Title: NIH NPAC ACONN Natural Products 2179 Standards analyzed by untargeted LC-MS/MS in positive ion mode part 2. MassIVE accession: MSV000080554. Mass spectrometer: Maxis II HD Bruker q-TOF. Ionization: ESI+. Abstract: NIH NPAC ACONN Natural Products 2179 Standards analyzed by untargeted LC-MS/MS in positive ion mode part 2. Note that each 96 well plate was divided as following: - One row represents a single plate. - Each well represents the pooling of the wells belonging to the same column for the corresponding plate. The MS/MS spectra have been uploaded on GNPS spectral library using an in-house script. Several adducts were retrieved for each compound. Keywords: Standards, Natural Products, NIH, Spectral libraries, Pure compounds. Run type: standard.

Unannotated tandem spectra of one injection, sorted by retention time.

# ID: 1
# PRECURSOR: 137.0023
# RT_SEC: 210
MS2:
peak 95.0086 I=100 / peak 95.9981 I=66 / peak 86.9926 I=46 / peak 104.0136 I=37 /
peak 77.9878 I=25 / peak 97.0016 I=17 / peak 86.0013 I=14 / peak 116.0036 I=6 /
peak 99.0035 I=6 / peak 70.9863 I=6 / peak 80.0125 I=4 / peak 116.9938 I=3 /
peak 95.0406 I=3 / peak 87.9285 I=3 / peak 105.0017 I=3 / peak 94.9317 I=3

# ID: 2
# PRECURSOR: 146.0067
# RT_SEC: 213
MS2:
peak 86.9934 I=100 / peak 116.9085 I=82 / peak 104.0173 I=80 / peak 95.0088 I=70 /
peak 95.9979 I=53 / peak 86.0028 I=45 / peak 134.9151 I=40 / peak 90.9470 I=39 /
peak 70.9563 I=33 / peak 116.9703 I=28 / peak 132.9970 I=26 / peak 77.9885 I=26 /
peak 135.9169 I=25 / peak 74.0109 I=24 / peak 75.9441 I=22 / peak 128.1046 I=22 /
peak 118.9041 I=20 / peak 95.0248 I=20 / peak 134.9579 I=19 / peak 96.9325 I=17 /
peak 88.9108 I=17 / peak 108.9983 I=17

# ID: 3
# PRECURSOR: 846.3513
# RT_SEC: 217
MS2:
peak 353.1010 I=100 / peak 356.1189 I=88 / peak 433.1636 I=61 / peak 436.1802 I=50 /
peak 434.1671 I=17 / peak 354.1049 I=17 / peak 357.1208 I=14 / peak 437.1884 I=13 /
peak 435.1585 I=5 / peak 355.1024 I=4 / peak 335.0930 I=4 / peak 79.0233 I=4 /
peak 415.2102 I=3

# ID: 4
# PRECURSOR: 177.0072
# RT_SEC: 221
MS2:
peak 95.0090 I=100 / peak 104.0144 I=40 / peak 96.0032 I=35 / peak 86.0031 I=33 /
peak 116.0053 I=19 / peak 86.9955 I=19 / peak 125.0113 I=18 / peak 117.9991 I=17 /
peak 117.0043 I=16 / peak 105.0152 I=14 / peak 126.0089 I=13 / peak 97.0064 I=6 /
peak 147.0067 I=6 / peak 77.9890 I=5 / peak 87.9947 I=5 / peak 146.0083 I=4 /
peak 107.0006 I=4 / peak 108.9891 I=4 / peak 91.0534 I=4 / peak 108.0054 I=3 /
peak 76.9969 I=3 / peak 148.0053 I=3

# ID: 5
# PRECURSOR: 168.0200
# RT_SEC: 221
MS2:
peak 101.9980 I=100 / peak 99.9996 I=82 / peak 108.0163 I=58 / peak 111.0029 I=41 /
peak 101.0006 I=21 / peak 129.0161 I=18 / peak 138.0176 I=17 / peak 120.9816 I=14 /
peak 91.9850 I=12 / peak 99.0141 I=11 / peak 109.0040 I=10 / peak 117.0217 I=9 /
peak 110.0107 I=8 / peak 79.0020 I=8 / peak 121.9912 I=8 / peak 151.9977 I=7 /
peak 78.0098 I=7 / peak 138.9910 I=6 / peak 103.0032 I=6 / peak 108.9577 I=5 /
peak 134.9175 I=5 / peak 119.0020 I=5

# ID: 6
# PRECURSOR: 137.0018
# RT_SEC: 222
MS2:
peak 95.0086 I=100 / peak 95.9989 I=78 / peak 86.9918 I=76 / peak 104.0139 I=40 /
peak 86.0019 I=19 / peak 116.0060 I=11 / peak 77.9865 I=10 / peak 97.0039 I=8 /
peak 87.9912 I=8 / peak 71.0066 I=6 / peak 125.0095 I=6 / peak 87.9259 I=5 /
peak 95.9392 I=4 / peak 90.9359 I=4 / peak 101.9968 I=3

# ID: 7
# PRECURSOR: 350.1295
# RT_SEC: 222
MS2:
peak 331.0964 I=100 / peak 174.0506 I=44 / peak 134.9790 I=44 / peak 175.0730 I=43 /
peak 149.0594 I=42 / peak 116.0065 I=40 / peak 187.1467 I=33 / peak 161.0585 I=29 /
peak 118.0009 I=28 / peak 170.0239 I=25 / peak 105.0680 I=25 / peak 192.0663 I=23 /
peak 116.0589 I=22 / peak 128.0181 I=21 / peak 152.9971 I=20 / peak 138.0289 I=20 /
peak 157.0965 I=17 / peak 128.0625 I=17 / peak 150.0625 I=17 / peak 127.0199 I=17 /
peak 313.0950 I=17 / peak 299.0774 I=17

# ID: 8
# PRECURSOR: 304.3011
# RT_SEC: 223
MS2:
peak 91.0539 I=100 / peak 212.2361 I=31 / peak 121.8880 I=8 / peak 192.0979 I=6 /
peak 302.0785 I=6 / peak 166.0108 I=6 / peak 136.9543 I=5 / peak 209.0619 I=5 /
peak 213.2394 I=4 / peak 183.0182 I=4 / peak 105.0620 I=4 / peak 152.9706 I=4 /
peak 259.0797 I=4 / peak 114.0879 I=4 / peak 146.9969 I=3 / peak 151.0301 I=3 /
peak 117.0696 I=3 / peak 118.9992 I=3

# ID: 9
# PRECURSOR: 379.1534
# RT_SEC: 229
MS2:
peak 259.0621 I=100 / peak 379.1552 I=96 / peak 105.0320 I=65 / peak 181.0121 I=43 /
peak 337.1039 I=40 / peak 133.0948 I=20 / peak 199.0304 I=20 / peak 195.0303 I=19 /
peak 233.0429 I=18 / peak 263.0728 I=17 / peak 219.0298 I=16 / peak 323.0924 I=16 /
peak 311.0812 I=15 / peak 243.0624 I=15 / peak 157.0614 I=15 / peak 291.0695 I=15 /
peak 336.0952 I=15 / peak 272.0607 I=14 / peak 129.0304 I=13 / peak 91.0523 I=13 /
peak 231.0324 I=13 / peak 191.0341 I=13

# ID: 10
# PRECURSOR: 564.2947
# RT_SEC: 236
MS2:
peak 380.2226 I=100 / peak 426.2288 I=48 / peak 564.2971 I=22 / peak 381.2252 I=19 /
peak 348.1977 I=18 / peak 394.2018 I=16 / peak 148.0743 I=15 / peak 217.1584 I=15 /
peak 121.0644 I=11 / peak 149.0956 I=9 / peak 187.1484 I=8 / peak 161.0967 I=8 /
peak 427.2313 I=8 / peak 518.2932 I=7 / peak 107.0491 I=5 / peak 349.1950 I=5 /
peak 532.2755 I=4 / peak 175.1131 I=4 / peak 486.2599 I=4 / peak 352.2251 I=3

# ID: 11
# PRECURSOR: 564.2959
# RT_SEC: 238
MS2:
peak 380.2239 I=100 / peak 426.2258 I=47 / peak 381.2273 I=24 / peak 564.2947 I=21 /
peak 217.1605 I=20 / peak 148.0763 I=18 / peak 394.2020 I=15 / peak 348.1961 I=15 /
peak 121.0655 I=13 / peak 427.2294 I=9 / peak 149.0936 I=9 / peak 187.1496 I=7 /
peak 122.0664 I=5 / peak 93.0700 I=5 / peak 518.2889 I=4 / peak 161.0986 I=4 /
peak 395.2072 I=4 / peak 145.1044 I=4 / peak 185.1324 I=4 / peak 519.3039 I=4 /
peak 147.0420 I=3 / peak 274.1764 I=3

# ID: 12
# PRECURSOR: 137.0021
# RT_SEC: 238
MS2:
peak 86.9921 I=100 / peak 95.0078 I=71 / peak 95.9979 I=59 / peak 104.0141 I=53 /
peak 116.0056 I=51 / peak 96.9973 I=16 / peak 78.0134 I=16 / peak 125.0081 I=15 /
peak 120.0028 I=14 / peak 87.9897 I=13 / peak 86.0878 I=13 / peak 77.9859 I=11 /
peak 77.9274 I=10 / peak 86.0037 I=9 / peak 100.0020 I=8 / peak 91.0522 I=4

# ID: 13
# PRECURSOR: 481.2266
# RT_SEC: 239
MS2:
peak 79.0204 I=100 / peak 229.1228 I=15 / peak 201.1280 I=14 / peak 149.0596 I=11 /
peak 105.0693 I=11 / peak 247.1361 I=8 / peak 265.1436 I=5 / peak 131.0849 I=5 /
peak 219.1374 I=5 / peak 211.1131 I=5 / peak 121.0641 I=4 / peak 187.0747 I=4 /
peak 183.1170 I=4 / peak 80.0220 I=3 / peak 159.1170 I=3 / peak 171.0803 I=3

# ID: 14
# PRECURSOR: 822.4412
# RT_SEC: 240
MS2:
peak 229.1211 I=100 / peak 247.1335 I=94 / peak 265.1461 I=85 / peak 201.1272 I=60 /
peak 219.1379 I=60 / peak 105.0691 I=56 / peak 149.0595 I=55 / peak 175.1485 I=38 /
peak 121.0640 I=36 / peak 139.0751 I=32 / peak 93.0699 I=24 / peak 230.1265 I=23 /
peak 187.0759 I=22 / peak 119.0856 I=22 / peak 187.1120 I=17 / peak 211.1101 I=16 /
peak 95.0856 I=15 / peak 173.0606 I=15 / peak 183.1130 I=14 / peak 248.1376 I=14 /
peak 157.0977 I=14 / peak 419.1403 I=13

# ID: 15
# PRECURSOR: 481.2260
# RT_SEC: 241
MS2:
peak 79.0203 I=100 / peak 201.1305 I=23 / peak 229.1265 I=19 / peak 105.0694 I=13 /
peak 247.1247 I=11 / peak 149.0553 I=11 / peak 121.0650 I=10 / peak 103.0523 I=9 /
peak 143.0835 I=8 / peak 187.0760 I=7 / peak 219.1405 I=7 / peak 173.1278 I=6 /
peak 145.0981 I=6 / peak 163.0755 I=6 / peak 277.0408 I=5 / peak 237.1426 I=5 /
peak 154.0644 I=5 / peak 145.0294 I=5 / peak 147.1181 I=5 / peak 183.0949 I=4 /
peak 81.0210 I=4 / peak 203.1055 I=4

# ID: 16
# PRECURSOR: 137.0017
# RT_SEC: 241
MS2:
peak 95.0083 I=100 / peak 86.9933 I=66 / peak 95.9976 I=44 / peak 116.0061 I=26 /
peak 104.0145 I=25 / peak 86.0042 I=17 / peak 77.9887 I=11 / peak 80.0080 I=7 /
peak 87.9310 I=7 / peak 87.9955 I=6 / peak 122.9224 I=6 / peak 79.0210 I=6 /
peak 76.9954 I=5 / peak 102.8650 I=5

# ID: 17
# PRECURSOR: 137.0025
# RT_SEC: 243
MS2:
peak 95.0087 I=100 / peak 86.9919 I=55 / peak 95.9984 I=44 / peak 104.0151 I=36 /
peak 116.0065 I=31 / peak 86.0021 I=28 / peak 87.9266 I=19 / peak 76.9968 I=10 /
peak 97.0054 I=9 / peak 107.9940 I=8 / peak 100.9745 I=7 / peak 96.9832 I=6 /
peak 77.9886 I=5 / peak 86.0546 I=5

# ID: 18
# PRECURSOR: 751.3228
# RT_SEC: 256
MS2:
peak 387.1578 I=100 / peak 388.1639 I=27 / peak 307.0939 I=21 / peak 405.1656 I=3

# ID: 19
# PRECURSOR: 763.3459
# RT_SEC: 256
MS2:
peak 105.0336 I=100 / peak 381.1669 I=55 / peak 243.0634 I=46 / peak 244.0729 I=44 /
peak 165.0178 I=42 / peak 382.1723 I=29 / peak 507.1470 I=25 / peak 81.0687 I=23 /
peak 363.1590 I=21 / peak 285.1138 I=21 / peak 183.0292 I=15 / peak 587.2079 I=15 /
peak 508.1474 I=14 / peak 588.2144 I=14 / peak 282.0869 I=13 / peak 231.0636 I=13 /
peak 399.1756 I=13 / peak 309.1089 I=11 / peak 365.1752 I=11 / peak 259.1318 I=10 /
peak 297.1100 I=9 / peak 143.1071 I=9

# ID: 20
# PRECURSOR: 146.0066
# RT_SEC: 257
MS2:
peak 104.0147 I=100 / peak 86.0036 I=100 / peak 95.9888 I=92 / peak 96.9973 I=67 /
peak 74.9751 I=63 / peak 71.9269 I=62 / peak 86.9956 I=59 / peak 77.9861 I=57 /
peak 136.9155 I=52 / peak 78.0120 I=45 / peak 125.0102 I=45 / peak 95.0097 I=43 /
peak 90.9475 I=26 / peak 135.9182 I=26

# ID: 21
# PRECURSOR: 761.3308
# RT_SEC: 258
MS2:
peak 105.0339 I=100 / peak 337.1425 I=84 / peak 243.0648 I=55 / peak 379.1534 I=48 /
peak 281.0821 I=41 / peak 381.1673 I=25 / peak 81.0699 I=23 / peak 255.0637 I=20 /
peak 165.0204 I=19 / peak 183.0292 I=19 / peak 338.1483 I=18 / peak 285.1087 I=17 /
peak 380.1605 I=15 / peak 363.1601 I=15 / peak 297.0749 I=15 / peak 125.0945 I=14 /
peak 507.1454 I=14 / peak 219.0632 I=14 / peak 231.0715 I=14 / peak 309.1125 I=13 /
peak 297.1123 I=12 / peak 508.1562 I=11

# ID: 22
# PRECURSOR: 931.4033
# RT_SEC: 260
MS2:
peak 365.1759 I=100 / peak 566.7374 I=62 / peak 567.2399 I=51 / peak 566.2357 I=47 /
peak 366.1805 I=42 / peak 285.1121 I=35 / peak 785.3022 I=21 / peak 567.7410 I=17 /
peak 786.3068 I=16 / peak 81.0694 I=15 / peak 377.0927 I=13 / peak 286.1177 I=12 /
peak 207.0654 I=12 / peak 767.2899 I=10 / peak 367.1834 I=9 / peak 359.0830 I=8 /
peak 705.2415 I=8 / peak 687.2324 I=7 / peak 626.1821 I=7 / peak 768.2996 I=7 /
peak 105.0326 I=7 / peak 457.1548 I=6

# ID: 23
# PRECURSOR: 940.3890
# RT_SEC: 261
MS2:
peak 365.1756 I=100 / peak 366.1800 I=51 / peak 285.1125 I=29 / peak 785.2645 I=27 /
peak 786.2692 I=27 / peak 787.2664 I=20 / peak 421.0943 I=16 / peak 286.1188 I=15 /
peak 207.0649 I=10 / peak 788.2681 I=9 / peak 367.1837 I=9 / peak 422.1006 I=8 /
peak 81.0688 I=7 / peak 105.0330 I=6 / peak 423.0905 I=6 / peak 357.0298 I=5 /
peak 789.2698 I=4 / peak 705.1995 I=4 / peak 208.0707 I=4 / peak 371.0413 I=4 /
peak 339.0168 I=3 / peak 784.2663 I=3

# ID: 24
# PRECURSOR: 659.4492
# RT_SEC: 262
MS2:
peak 579.3893 I=100 / peak 659.4542 I=75 / peak 580.3918 I=36 / peak 537.3384 I=9 /
peak 551.3544 I=8 / peak 538.3484 I=7 / peak 81.0697 I=7 / peak 581.3984 I=6 /
peak 579.1945 I=5 / peak 552.3696 I=3 / peak 208.0926 I=3 / peak 187.1499 I=3 /
peak 363.1259 I=3 / peak 538.2510 I=3 / peak 328.1041 I=3

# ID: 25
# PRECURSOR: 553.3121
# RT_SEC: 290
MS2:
peak 363.1721 I=100 / peak 251.0469 I=92 / peak 307.1092 I=68 / peak 419.2368 I=66 /
peak 475.3023 I=36 / peak 364.1776 I=16 / peak 420.2401 I=13 / peak 308.1139 I=8 /
peak 476.3076 I=8 / peak 252.0512 I=7 / peak 175.0170 I=5 / peak 269.0554 I=5 /
peak 285.0077 I=4 / peak 225.0404 I=3 / peak 381.1774 I=3

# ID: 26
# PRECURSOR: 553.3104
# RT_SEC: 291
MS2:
peak 363.1731 I=100 / peak 251.0466 I=95 / peak 419.2345 I=61 / peak 307.1098 I=48 /
peak 475.3000 I=34 / peak 420.2395 I=14 / peak 252.0482 I=13 / peak 364.1752 I=12 /
peak 308.1158 I=10 / peak 225.0392 I=5 / peak 269.0544 I=5 / peak 147.1170 I=5 /
peak 79.0181 I=4 / peak 299.0584 I=3 / peak 226.0348 I=3

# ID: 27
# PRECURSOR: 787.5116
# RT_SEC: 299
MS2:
peak 399.2497 I=100 / peak 411.2536 I=57 / peak 141.0147 I=25 / peak 155.0320 I=13 /
peak 400.2571 I=12 / peak 385.2339 I=6 / peak 417.2547 I=4 / peak 399.1846 I=4 /
peak 412.2619 I=3 / peak 301.0823 I=3

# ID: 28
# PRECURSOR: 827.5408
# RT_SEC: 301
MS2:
peak 425.2666 I=100 / peak 426.2718 I=20 / peak 155.0320 I=11

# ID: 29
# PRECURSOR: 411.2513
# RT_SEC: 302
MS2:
peak 411.2505 I=100 / peak 141.0156 I=19 / peak 358.1122 I=4 / peak 163.1122 I=3 /
peak 133.1037 I=3 / peak 226.9417 I=3 / peak 355.2253 I=3 / peak 155.1568 I=2 /
peak 128.1069 I=2 / peak 93.0705 I=2 / peak 159.0221 I=2 / peak 335.2802 I=2 /
peak 393.3612 I=2 / peak 135.1184 I=2 / peak 206.0784 I=2 / peak 311.3182 I=2 /
peak 110.8557 I=2 / peak 105.0693 I=2 / peak 93.9590 I=2 / peak 313.1346 I=2 /
peak 157.1079 I=1 / peak 242.2841 I=1

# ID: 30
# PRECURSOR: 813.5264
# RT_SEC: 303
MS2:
peak 425.2675 I=100 / peak 411.2509 I=54 / peak 155.0323 I=24 / peak 426.2714 I=17 /
peak 412.2563 I=11 / peak 141.0151 I=10
